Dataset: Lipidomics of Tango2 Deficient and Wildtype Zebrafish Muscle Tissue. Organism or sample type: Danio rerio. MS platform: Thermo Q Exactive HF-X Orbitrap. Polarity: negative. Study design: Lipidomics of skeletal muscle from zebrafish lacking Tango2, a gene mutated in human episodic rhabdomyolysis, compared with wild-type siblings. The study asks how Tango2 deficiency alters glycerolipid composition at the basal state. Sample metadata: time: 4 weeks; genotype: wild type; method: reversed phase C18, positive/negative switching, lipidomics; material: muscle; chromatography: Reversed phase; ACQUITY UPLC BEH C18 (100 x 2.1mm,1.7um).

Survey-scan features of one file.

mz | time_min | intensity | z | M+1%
820.5552 | 9.01 | 2.1e6 | - | -
892.5338 | 9.01 | 7.5e5 | - | -
885.5448 | 9.01 | 5.8e5 | - | -
804.5573 | 9.03 | 2.7e6 | 1 | 41
698.4783 | 9.03 | 1.9e6 | 1 | 41
772.4931 | 9.03 | 1.1e6 | 1 | 44
699.6195 | 9.06 | 5.2e5 | - | -
718.4843 | 9.06 | 5.0e5 | - | -
636.5672 | 9.06 | 4.1e5 | - | -
736.5886 | 9.06 | 3.5e5 | - | -
474.2863 | 9.08 | 3.3e5 | - | -
780.4828 | 9.10 | 6.2e5 | - | -
844.4704 | 9.10 | 6.2e5 | - | -
391.0004 | 9.10 | 3.5e5 | - | -
854.4988 | 9.12 | 2.9e6 | 1 | 63
804.5205 | 9.12 | 1.8e6 | 1 | 52
746.6113 | 9.12 | 1.2e6 | - | -
821.5581 | 9.12 | 9.3e5 | - | -
721.5878 | 9.12 | 6.8e5 | - | -
830.4987 | 9.12 | 4.9e5 | - | -
488.1869 | 9.12 | 4.1e5 | - | -
591.5378 | 9.12 | 3.3e5 | - | -
819.5210 | 9.14 | 2.6e6 | 1 | 48
1574.0261 | 9.14 | 2.5e6 | 1 | 85
709.6481 | 9.14 | 1.6e6 | - | -
1579.0637 | 9.14 | 1.4e6 | - | -
973.4430 | 9.14 | 1.2e6 | 1 | 78
830.5367 | 9.14 | 9.5e5 | 1 | 33
886.4350 | 9.14 | 9.3e5 | - | -
607.5686 | 9.14 | 9.1e5 | 1 | 48
839.5239 | 9.14 | 9.0e5 | - | -
942.5897 | 9.17 | 3.0e6 | 1 | 55
1554.0634 | 9.17 | 1.5e6 | 1 | 95
1524.0149 | 9.17 | 1.3e6 | - | -
279.2332 | 9.17 | 5.9e5 | - | -
1592.0772 | 9.19 | 2.9e6 | 1 | 95
1492.0407 | 9.19 | 2.0e6 | 1 | 66
868.5746 | 9.19 | 1.4e6 | 1 | 65
804.4819 | 9.19 | 1.2e6 | 1 | 42
845.5207 | 9.19 | 1.1e6 | 1 | 45
757.5057 | 9.19 | 8.7e5 | - | -
1504.0440 | 9.21 | 1.1e6 | 1 | 64
1528.0462 | 9.21 | 7.9e5 | 1 | 127
1491.0324 | 9.21 | 6.8e5 | - | -
451.0188 | 9.21 | 3.1e5 | - | -
780.5555 | 9.23 | 4.9e5 | - | -
733.5531 | 9.25 | 2.9e6 | - | -
218.8871 | 9.25 | 2.7e6 | - | -
1642.0947 | 9.25 | 2.3e6 | 1 | 118
815.5216 | 9.25 | 1.8e6 | 1 | 80
301.2173 | 9.25 | 1.7e6 | - | -
1698.1310 | 9.25 | 1.4e6 | - | -
1669.1148 | 9.25 | 9.7e5 | 1 | 79
721.4831 | 9.25 | 9.5e5 | - | -
866.5720 | 9.25 | 8.7e5 | - | -
1645.1179 | 9.25 | 8.4e5 | - | -
1639.0812 | 9.25 | 6.2e5 | - | -
325.1845 | 9.25 | 4.7e5 | - | -
841.5369 | 9.27 | 2.5e6 | 1 | 50
1616.0736 | 9.27 | 2.0e6 | - | -
892.5331 | 9.27 | 1.8e6 | 1 | 51
1663.0824 | 9.27 | 1.3e6 | 1 | 104
1011.4802 | 9.27 | 9.4e5 | - | -
731.6236 | 9.27 | 8.7e5 | - | -
720.5917 | 9.27 | 8.5e5 | - | -
824.9810 | 9.27 | 8.1e5 | - | -
710.6520 | 9.27 | 7.7e5 | - | -
1689.0886 | 9.27 | 7.0e5 | - | -
1683.1392 | 9.27 | 6.8e5 | - | -
480.3102 | 9.27 | 6.8e5 | - | -
370.9936 | 9.27 | 4.8e5 | - | -
1618.0929 | 9.30 | 2.7e6 | 1 | 93
840.5329 | 9.30 | 2.4e6 | - | -
927.5982 | 9.30 | 1.8e6 | - | -
854.0906 | 9.30 | 8.2e5 | - | -
716.5199 | 9.30 | 7.7e5 | - | -
870.5696 | 9.32 | 2.2e6 | 1 | 69
867.5511 | 9.32 | 1.2e6 | - | -
719.4908 | 9.34 | 1.6e6 | - | -
644.4946 | 9.34 | 1.2e6 | - | -
605.5526 | 9.34 | 9.2e5 | - | -
718.4840 | 9.36 | 1.1e6 | - | -
306.9992 | 9.36 | 6.3e5 | - | -
769.5040 | 9.38 | 1.9e6 | - | -
795.5199 | 9.38 | 1.6e6 | - | -
792.5175 | 9.38 | 1.4e6 | - | -
849.5653 | 9.38 | 8.8e5 | - | -
686.4777 | 9.38 | 8.8e5 | - | -
1650.1139 | 9.38 | 7.6e5 | - | -
987.4807 | 9.38 | 7.4e5 | - | -
835.5288 | 9.38 | 6.3e5 | - | -
277.2177 | 9.41 | 2.2e6 | - | -
868.5360 | 9.41 | 2.2e6 | - | -
895.5410 | 9.41 | 2.0e6 | 1 | 61
1651.1091 | 9.41 | 1.5e6 | - | -
1530.0608 | 9.41 | 1.2e6 | 1 | 97
723.4987 | 9.41 | 1.0e6 | - | -
1599.0999 | 9.41 | 1.0e6 | - | -
279.2330 | 9.41 | 9.2e5 | - | -
630.0456 | 9.41 | 6.7e5 | - | -
